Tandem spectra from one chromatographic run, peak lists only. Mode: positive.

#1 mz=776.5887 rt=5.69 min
mass	184.0728	339.2904	340.2935	603.5351	604.5383	718.5398	740.5332	758.5455
Height	78	999	997	10	64	486	26	105

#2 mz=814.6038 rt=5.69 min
mass	184.0732	457.2071	625.5260	628.5456	629.5501	755.4406	756.5541	796.5713	814.5950
Height	205	10	84	14	46	12	999	15	907

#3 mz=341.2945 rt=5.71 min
mass	68.0583	69.0723	85.1048	102.0864	152.0612	167.0891	247.2480	267.2464	281.1797	341.2964
Height	11	19	8	13	16	11	22	11	11	999

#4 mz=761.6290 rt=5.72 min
mass	184.0734	576.5082	685.5619	703.5762	761.6306
Height	252	28	11	999	161

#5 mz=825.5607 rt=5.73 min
mass	339.2878	389.3065	626.5259	639.5496	640.5146	640.5327	640.5615	781.5615	807.5430	825.5548
Height	820	999	253	185	112	549	159	102	104	982

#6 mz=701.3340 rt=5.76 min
mass	184.0738	560.4627	603.5298	666.5145
Height	999	332	660	272

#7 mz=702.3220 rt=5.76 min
mass	184.0730	185.0802	282.2744	355.0744	547.4668	547.4881	561.4623	684.5461	685.5453	685.5934
Height	999	38	47	32	66	48	54	30	104	44

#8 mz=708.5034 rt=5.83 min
mass	86.0978	124.9997	184.0727	185.0759	186.0773	706.2817
Height	19	45	999	511	266	57

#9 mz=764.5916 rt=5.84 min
mass	184.0728	577.5181	578.5217	579.5251	623.5034	706.5377
Height	107	163	213	999	236	612

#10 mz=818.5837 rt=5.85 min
mass	184.0728	313.2728	339.2890	365.3049	391.3185	629.5551	765.5545	783.5515	801.5605	818.5732
Height	122	10	488	489	12	35	11	54	205	999

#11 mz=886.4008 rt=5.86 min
mass	341.1304	395.2368	459.2086	633.2151	673.2469	751.2929	791.3247	869.3703	871.7463	886.3975
Height	32	59	41	80	67	150	98	999	152	89

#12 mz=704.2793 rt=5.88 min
mass	86.0959	124.9991	184.0723	185.0753	686.5644	702.3388
Height	12	24	999	217	59	16

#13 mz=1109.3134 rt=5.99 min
mass	184.0721	571.4635	695.4610	732.5491	733.5516	733.5930	746.5547	754.5318	755.5385	1109.3132
Height	73	30	99	755	135	13	11	999	170	292

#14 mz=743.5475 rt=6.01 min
mass	146.9809	184.0724	185.0759	549.4890	571.4724	684.4784	695.4634	696.4684	732.5500	733.5569
Height	22	390	36	56	112	25	142	31	999	193

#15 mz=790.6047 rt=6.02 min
mass	184.0730	369.3517	603.5375	604.5370	605.5416	649.5197	732.5535	733.5578	790.5983
Height	144	11	13	20	98	30	999	12	196

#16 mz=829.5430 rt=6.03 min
mass	184.0736	624.5110	645.4905	646.4875	769.4818	770.4831	771.5732
Height	90	92	107	783	79	999	57

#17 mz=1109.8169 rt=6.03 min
mass	184.0723	571.4708	696.4626	706.5909	732.5602	733.5552	754.5388	755.5355	756.5384	1109.8170
Height	104	72	86	46	658	436	999	553	71	917

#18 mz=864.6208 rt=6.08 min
mass	184.0733	522.5207	540.5333	604.5376	679.5668	782.5476	806.5714	864.6231
Height	105	73	141	14	63	16	999	430

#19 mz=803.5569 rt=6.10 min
mass	184.0733	603.5363	604.5394	621.4863	662.5276	720.5549	745.4858	758.5710	782.5715	783.5928
Height	345	488	999	502	97	394	671	337	176	110

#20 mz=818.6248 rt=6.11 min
mass	184.0721	185.0752	627.5421	628.5397	629.5395	759.5718	760.5758	782.5681	801.5520	804.5386
Height	134	28	75	100	590	123	999	41	83	25

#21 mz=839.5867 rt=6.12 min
mass	653.5502	654.5551	782.5738
Height	106	999	28

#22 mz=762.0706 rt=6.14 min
mass	184.0724	185.0769	186.0784	577.5192	720.5530	742.5339
Height	56	16	15	999	10	10

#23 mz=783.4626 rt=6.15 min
mass	86.0982	125.0000	184.0729	185.0753	496.3411	497.3419	781.0739
Height	34	87	999	409	31	39	149

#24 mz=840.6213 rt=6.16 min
mass	184.0731	653.5491	654.5471	655.5567	782.5699	783.5744
Height	121	25	44	226	999	13

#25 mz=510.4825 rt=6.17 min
mass	224.2370	236.2374	252.2715	254.2484	264.2691	282.2780	462.4671	474.4647	492.4788	510.4861
Height	31	343	27	57	476	53	42	112	999	210

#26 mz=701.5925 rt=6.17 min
mass	264.2684	265.2719	282.2785	502.4997	503.5010	505.5185	520.5084	521.5132	539.5240	683.5663
Height	249	205	24	23	125	24	86	444	59	999

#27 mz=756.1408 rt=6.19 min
mass	184.0723	185.0750	186.0775	567.5258	615.5301	754.5358
Height	999	215	84	40	63	50

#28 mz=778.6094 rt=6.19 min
mass	184.0731	341.3055	342.3110	591.5380	592.5397	593.5391	623.5043	637.5212	720.5548	758.5733
Height	208	17	15	19	28	141	103	92	999	102

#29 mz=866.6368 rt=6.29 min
mass	184.0730	808.5859	809.5884	866.6344
Height	111	999	12	301

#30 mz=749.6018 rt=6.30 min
mass	184.0731	185.0758	186.0772	359.2580	360.2613	361.2739	362.2776	388.2609	389.2644	608.5118
Height	891	380	283	298	355	869	956	681	628	999

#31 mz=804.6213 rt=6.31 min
mass	184.0728	746.5698	804.6182
Height	132	999	225

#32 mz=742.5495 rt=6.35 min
mass	184.0731	313.2731	314.2785	315.2807	599.5034	600.5058	601.5100
Height	44	41	51	29	94	143	999

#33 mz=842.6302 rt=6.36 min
mass	184.0729	657.5734	784.5850	785.5921	842.6279
Height	176	16	548	8	999

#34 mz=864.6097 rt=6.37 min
mass	184.0736	341.3045	457.2047	605.5493	679.5624	681.5492	761.4417	804.4828	805.5332	806.6083
Height	44	37	42	58	999	103	193	627	119	255

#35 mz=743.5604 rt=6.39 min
mass	184.0730	600.4992	601.5121	602.5223	734.5601	735.5733
Height	51	18	105	999	14	12

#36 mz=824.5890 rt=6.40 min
mass	184.0737	625.5206	639.5676	683.5647	766.5738	767.5801
Height	143	35	44	19	999	14

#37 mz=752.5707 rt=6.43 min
mass	327.2879	328.2925	478.3288	579.5370	580.5387	581.5337	611.5101	736.5761
Height	12	17	12	107	999	12	30	13

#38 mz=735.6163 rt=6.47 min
mass	86.0969	124.9995	184.0721	184.8560	184.9609	185.0744	479.3333	497.3429	552.5052	733.2278
Height	46	107	999	64	59	426	40	66	31	191

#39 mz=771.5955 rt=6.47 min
mass	184.0731	185.0766	186.0773	580.5378	581.5454	582.5490	630.4927	630.5547	728.4713	771.6007
Height	122	45	29	23	15	50	8	22	22	999

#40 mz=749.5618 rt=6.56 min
mass	184.0737	266.2842	364.2619	365.2644	385.2748	386.2780	508.2818	509.2860	608.5118	731.5198
Height	41	36	450	356	760	999	38	67	436	63

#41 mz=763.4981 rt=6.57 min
mass	124.9999	184.0727	185.0758	186.0773	187.0799	578.5211	761.1584
Height	36	999	558	430	67	112	74

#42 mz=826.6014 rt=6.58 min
mass	184.0737	341.3062	627.5354	641.5550	685.5757	725.5289	766.5851	768.5869	768.6242	826.5905
Height	22	22	281	166	189	37	27	76	20	999

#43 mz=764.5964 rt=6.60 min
mass	184.0729	185.0762	186.0771	187.0805	340.2863	579.5347	580.5417	623.5075	762.1567	764.5944
Height	110	60	60	14	5	431	7	6	6	999

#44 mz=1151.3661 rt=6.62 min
mass	184.0713	599.4985	723.4881	724.5367	760.5827	761.5853	782.5678	783.5704	1023.2452	1151.3590
Height	87	64	69	18	844	324	999	308	18	232

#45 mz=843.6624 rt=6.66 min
mass	184.0730	656.5703	657.5701	658.5773	660.5576	702.5441	760.5859	761.5846	784.5360	786.6006
Height	160	42	31	137	30	12	437	13	65	999

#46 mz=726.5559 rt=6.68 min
mass	361.2741	362.2788	363.2801	364.2615	365.2653	366.2689	486.2893	584.5148	585.5237	708.5232
Height	210	328	277	163	231	132	35	31	999	40

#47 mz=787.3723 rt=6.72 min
mass	86.0972	124.9995	184.0726	185.0752	505.3496	522.3572	523.3592	785.0933
Height	31	69	999	433	26	29	44	179

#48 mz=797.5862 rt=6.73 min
mass	184.0722	185.0760	625.5140	626.5339	656.5754	738.5170	749.5184	786.5951	787.6010	787.6431
Height	551	60	81	60	41	43	125	999	230	46

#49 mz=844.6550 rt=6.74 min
mass	184.0726	786.6010	787.6070	844.6537
Height	113	999	27	200

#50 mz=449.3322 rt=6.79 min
mass	59.0627	414.2756	431.4188
Height	999	49	50

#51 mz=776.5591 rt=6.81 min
mass	184.0729	361.2746	387.2902	390.2770	416.2930	484.2840	635.5404	718.5771	758.5445	776.5673
Height	90	278	258	127	220	30	221	150	25	999

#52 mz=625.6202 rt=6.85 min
mass	88.1134	264.2679	496.2734	520.5129	538.5135	590.5023	608.3926	608.4139	608.4814	625.6166
Height	525	173	218	218	340	173	325	219	164	999

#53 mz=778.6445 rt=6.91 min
mass	184.0719	362.2767	365.2615	388.2950	413.3069	414.3079	415.3114	593.5519	637.5524	720.5872
Height	162	29	28	33	34	52	45	69	420	999

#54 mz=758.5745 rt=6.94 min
mass	184.0725	308.2984	573.4720	603.5363	604.5374	617.5368	746.6010	747.6020	748.5990	758.5712
Height	151	7	12	135	7	12	33	12	8	999

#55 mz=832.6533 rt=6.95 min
mass	184.0727	369.2109	603.5413	604.5389	691.5631	745.5533	746.6064	747.6143	774.5964	789.4702
Height	154	31	17	87	22	57	34	77	999	85

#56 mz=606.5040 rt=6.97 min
mass	203.1779	229.2176	269.2240	285.2421	287.2375	339.2900	361.2745	571.4747	589.4872	606.5077
Height	55	20	80	746	135	118	152	190	278	999

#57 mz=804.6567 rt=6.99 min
mass	184.0731	605.5519	619.5660	663.5648	746.6071	747.6122	804.6561
Height	127	17	21	11	999	17	162

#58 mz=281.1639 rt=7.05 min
mass	93.0328	121.0280	122.0331	123.0337	149.0221	150.0260	151.0278	205.0888	206.0888	207.0902
Height	23	47	49	38	547	832	999	34	82	158

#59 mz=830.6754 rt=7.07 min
mass	184.0735	264.2647	279.0909	534.5242	552.5289	772.6168	830.6682
Height	129	18	13	95	20	999	224

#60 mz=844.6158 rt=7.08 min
mass	184.0731	574.5250	639.5624	659.5891	661.5510	725.5148	784.5840	785.5422	786.6319	844.6189
Height	25	11	11	37	32	13	158	150	166	999

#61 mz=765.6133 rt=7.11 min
mass	184.0723	185.0750	186.0763	579.5249	579.5473	580.5347	624.5355	765.6093
Height	116	38	33	8	13	230	7	999

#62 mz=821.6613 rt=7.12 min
mass	184.0723	185.0753	341.3025	342.3073	679.5618	680.5699	762.5541	762.5963	763.6019	764.5992
Height	265	24	20	22	52	999	57	39	822	15

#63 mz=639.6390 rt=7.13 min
mass	88.1129	264.2710	504.5113	516.5065	524.4775	534.5290	552.5318	552.5544	604.5037	639.6369
Height	307	46	12	18	70	167	39	20	14	999

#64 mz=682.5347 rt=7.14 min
mass	203.1770	269.2282	271.2440	287.2386	337.2687	361.2713	385.2768	647.5118	665.5098	682.5416
Height	54	72	29	72	63	573	28	69	187	999

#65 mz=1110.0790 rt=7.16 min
mass	558.5295	558.5496	559.5209	574.5198	579.5251	720.5552	788.6141	833.6360	834.6569	1110.0684
Height	323	409	132	27	200	560	47	183	48	999

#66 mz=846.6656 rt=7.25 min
mass	184.0724	705.5782	788.6160	846.6570
Height	103	14	999	402

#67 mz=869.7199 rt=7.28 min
mass	184.0725	655.5674	684.5989	811.6685	869.7227
Height	142	17	110	999	222

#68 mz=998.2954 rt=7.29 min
mass	341.0181	355.0729	371.1028	429.0840	445.1186	519.1403	608.5385	720.5699	963.2577	998.2906
Height	55	136	173	84	83	56	57	68	91	999

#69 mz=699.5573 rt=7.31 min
mass	59.0643	184.0722	295.2037	579.4269	579.5543	601.5171	639.4342	639.4581	682.5371	699.5650
Height	50	25	32	74	22	48	90	127	22	999

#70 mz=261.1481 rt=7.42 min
mass	98.9755	99.9792	140.0013	141.0067	141.0407	158.9945	159.0250	160.0010	160.0423	244.1231
Height	999	358	91	243	91	129	242	146	226	160

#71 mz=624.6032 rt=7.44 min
mass	59.0622	264.2690	353.2663	509.4536	566.5586	575.5350	589.5190	589.5797	607.5195	624.6017
Height	102	26	35	25	26	36	26	29	20	999

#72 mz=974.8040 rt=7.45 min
mass	149.0224	279.1622	311.2566	313.2708	391.2831	408.3138	549.4878	584.5246	584.5610	974.7991
Height	83	71	63	94	999	42	257	516	46	470

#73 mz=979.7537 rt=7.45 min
mass	413.2661	414.2729	588.5550	589.4800	590.4996	979.7526
Height	809	11	10	999	12	635

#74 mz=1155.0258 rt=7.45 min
mass	588.5340	589.4823
Height	296	999

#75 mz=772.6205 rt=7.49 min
mass	184.0722	504.3407	631.5646	632.5612	690.5026	772.6130
Height	125	12	504	6	17	999

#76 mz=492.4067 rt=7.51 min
mass	101.1072	102.1271	149.0254	307.1128	362.2046	363.1687	419.2363	475.2946	475.3260	492.4059
Height	45	999	58	46	42	210	183	363	40	687

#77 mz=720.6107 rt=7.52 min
mass	184.0733	287.2385	313.1401	387.2857	579.5340	605.5310	605.5551	611.5403	685.5763	703.5801
Height	57	37	29	25	999	26	82	29	376	42

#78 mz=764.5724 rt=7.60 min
mass	101.1083	102.1281	340.2843	439.2002	551.3376	579.5326	607.3914	663.4531	762.1328	764.5621
Height	30	61	10	11	19	587	33	133	15	999

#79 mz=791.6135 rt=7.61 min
mass	129.1012	184.0729	185.0771	186.0762	187.0817	605.5500	606.5527	789.1520
Height	34	606	168	141	41	105	999	35

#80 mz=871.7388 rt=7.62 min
mass	184.0729	795.6760	813.6840	814.6873	871.7366
Height	165	11	999	24	138

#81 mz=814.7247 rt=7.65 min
mass	86.0977	125.0000	184.0731	185.0761	796.6781	812.0841
Height	17	53	999	354	168	77

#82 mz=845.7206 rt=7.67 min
mass	184.0731	666.6414	787.6686	828.6901	845.7116
Height	141	13	999	11	303

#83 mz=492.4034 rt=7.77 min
mass	60.0817	101.1082	102.1276	307.1082	363.1670	397.0859	411.0948	419.2362	475.3027	492.4054
Height	23	49	999	63	155	23	34	51	197	709

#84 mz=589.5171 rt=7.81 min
mass	240.2390	313.2747	314.2773	315.2790	316.2827	516.4715	552.5011	553.5076	554.5132	572.5251
Height	12	150	388	456	228	26	65	49	999	58

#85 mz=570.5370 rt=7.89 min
mass	285.2414	311.2580	313.2726	314.2784	339.2860	493.3811	535.5080	552.5046	553.5172	570.5443
Height	363	81	431	160	55	22	999	567	568	167

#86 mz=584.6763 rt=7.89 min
mass	300.2933	311.2555	311.2955	313.2755	549.4837	549.5111	550.4903	567.4708	567.5011	567.5373
Height	927	445	649	660	999	473	143	203	329	145

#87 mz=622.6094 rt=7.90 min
mass	252.2710	264.2684	282.2769	340.3615	586.5942	587.5400	604.6043	605.5515	605.6230	622.6139
Height	56	636	89	32	82	41	999	47	254	582

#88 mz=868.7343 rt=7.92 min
mass	59.0626	184.0726	264.2715	591.4967	612.6110	630.6205	683.6024	792.6726	792.7064	810.6802
Height	70	387	51	83	53	178	999	339	79	98

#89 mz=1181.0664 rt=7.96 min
mass	313.2727	339.2883	341.3104	551.4997	552.5086	569.5096	577.5140	586.5399	595.5338	612.5532
Height	475	369	15	843	16	45	808	281	142	999

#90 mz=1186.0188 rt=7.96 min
mass	591.4936	617.5090	618.5162	1186.0155
Height	348	999	12	427

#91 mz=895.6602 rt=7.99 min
mass	301.1408	417.3365	617.5118	618.5131	808.6259	895.6641
Height	214	12	999	12	36	343

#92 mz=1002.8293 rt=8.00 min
mass	149.0228	279.1567	313.2731	339.2884	391.2824	408.3148	577.5177	595.5298	612.5568	1002.8250
Height	113	65	146	122	999	29	510	67	621	483

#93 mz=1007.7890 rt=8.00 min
mass	413.2661	617.5109	1007.7832
Height	757	999	768

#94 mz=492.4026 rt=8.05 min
mass	102.1287	251.0508	307.1126	363.1837	369.0186	397.0872	419.2391	457.2683	475.3024	492.4082
Height	999	54	50	153	52	57	137	58	165	401

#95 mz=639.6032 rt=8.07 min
mass	265.2527	337.2749	338.2766	339.2904	340.2945	341.3063	342.3091	603.5385	604.5385	622.5495
Height	14	17	20	444	492	22	25	17	999	100

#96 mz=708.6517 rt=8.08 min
mass	88.1119	523.4784	551.3284	593.5248	593.5831	603.5593	607.3899	650.4678	656.8893	663.4432
Height	999	217	713	359	743	207	352	215	162	596

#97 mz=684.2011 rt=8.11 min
mass	147.0659	207.0299	221.0821	266.9976	281.0520	341.0194	355.0677	429.0889	489.0623	684.2008
Height	11	22	45	15	32	120	81	189	15	999

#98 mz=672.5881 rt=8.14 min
mass	295.2432	313.2532	387.2904	389.3065	552.5087	574.4885	637.5577	654.6208	655.5661	672.5855
Height	57	135	331	57	40	49	280	107	999	902

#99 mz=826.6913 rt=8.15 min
mass	184.0728	627.5300	654.6130	655.6115	685.6122	778.6091	779.6037	808.6788	815.6979	816.7029
Height	219	32	88	29	41	252	84	19	999	327

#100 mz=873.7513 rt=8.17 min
mass	184.0728	815.6996	816.7003
Height	142	999	10

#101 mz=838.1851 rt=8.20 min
mass	653.5491	654.6152	655.6163	697.6134	778.6040	779.6110	838.1826
Height	216	173	407	53	297	999	31

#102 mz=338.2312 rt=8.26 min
mass	59.0620	60.0657	60.0833	135.1172	212.1923	254.1890	255.1441	303.3008	321.2678	321.3153
Height	999	197	301	59	57	46	58	85	100	104

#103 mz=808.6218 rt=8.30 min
mass	184.0696	361.2727	417.3374	448.3499	623.4986	667.6041	721.5698	749.4979	790.6323	808.6130
Height	29	104	21	94	54	39	22	33	26	999

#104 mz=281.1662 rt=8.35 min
mass	121.0268	122.0313	123.0331	149.0231	150.0253	151.0278	205.0831	206.0895	207.0910	281.1652
Height	37	39	41	556	765	999	33	84	163	237

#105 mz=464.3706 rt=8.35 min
mass	74.0973	84.0768	88.1119	102.1325	171.1362	264.2630	343.0157	434.3288	447.1239	464.3742
Height	451	12	47	30	33	61	23	131	31	999

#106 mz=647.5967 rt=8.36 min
mass	240.2704	341.3004	362.2797	363.2910	389.3052	390.3078	629.6081	630.5400	630.5702	631.5646
Height	85	84	84	67	656	999	182	162	98	84

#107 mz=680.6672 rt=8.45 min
mass	59.0625	409.3296	495.2677	551.3225	565.5242	575.4996	604.6010	607.3853	663.4536	680.6663
Height	131	29	74	91	43	25	45	135	457	999

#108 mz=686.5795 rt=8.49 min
mass	149.0229	167.0336	205.0848	261.1505	279.1605	391.2845	408.3201	604.5371	613.5827	686.5893
Height	153	34	65	18	170	509	19	47	27	999

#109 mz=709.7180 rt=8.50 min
mass	59.0634	88.1129	551.5031	594.5529	604.6027	611.5139	622.6177	632.6296	692.4852	709.7100
Height	41	214	322	58	137	37	30	42	47	999

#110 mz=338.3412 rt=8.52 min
mass	59.0633	60.0653	60.0821	88.1133	256.2553	296.1953	303.3071	321.3070	321.3232	338.3416
Height	796	171	172	37	48	54	43	41	76	999

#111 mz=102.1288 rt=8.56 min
mass	57.0737	58.0682	59.9010	60.0472	60.0835	72.0817	74.0988	102.1272
Height	28	58	9	899	285	11	40	999

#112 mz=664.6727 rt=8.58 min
mass	495.2608	496.2699	549.4866	552.3342	608.3862	629.5318	629.5615	646.6423	647.6680	664.6674
Height	86	205	873	222	334	150	114	149	450	999

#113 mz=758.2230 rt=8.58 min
mass	147.0650	207.0321	221.0849	281.0510	341.0181	355.0691	415.0373	429.0855	503.1055	758.2231
Height	16	16	34	153	67	46	50	101	130	999

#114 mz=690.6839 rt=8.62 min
mass	59.0621	301.1434	413.2677	549.4899	575.5032	673.4843	673.5638	673.6000
Height	119	359	880	95	999	98	53	45

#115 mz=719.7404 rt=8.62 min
mass	88.1129	441.2928	578.5331	604.5381	618.6234	632.6445	684.6122	701.6908	702.6046	719.7300
Height	228	187	388	631	144	98	159	113	100	999

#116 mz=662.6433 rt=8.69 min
mass	264.2683	278.2816	282.2783	389.2905	396.4101	423.4330	547.4830	626.6285	644.6291	662.6525
Height	191	79	45	20	27	25	28	65	999	614

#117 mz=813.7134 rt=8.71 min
mass	184.0727	207.9987	512.4253	530.4340	540.4535	558.4641	628.5380	629.5425	795.6808	796.6948
Height	259	89	111	459	150	510	766	99	195	999

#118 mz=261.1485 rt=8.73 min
mass	98.9756	99.9778	140.0010	141.0078	158.9979	159.0310	160.0381	201.0229	201.0637	220.0525
Height	999	428	324	190	171	403	231	308	357	170

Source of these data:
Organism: Mus musculus
This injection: genotype: RAGE knockout; treatment: adipocyte conditioned medium, palmitate + oleate; method: QTOF positive mode; material: macrophages
Title: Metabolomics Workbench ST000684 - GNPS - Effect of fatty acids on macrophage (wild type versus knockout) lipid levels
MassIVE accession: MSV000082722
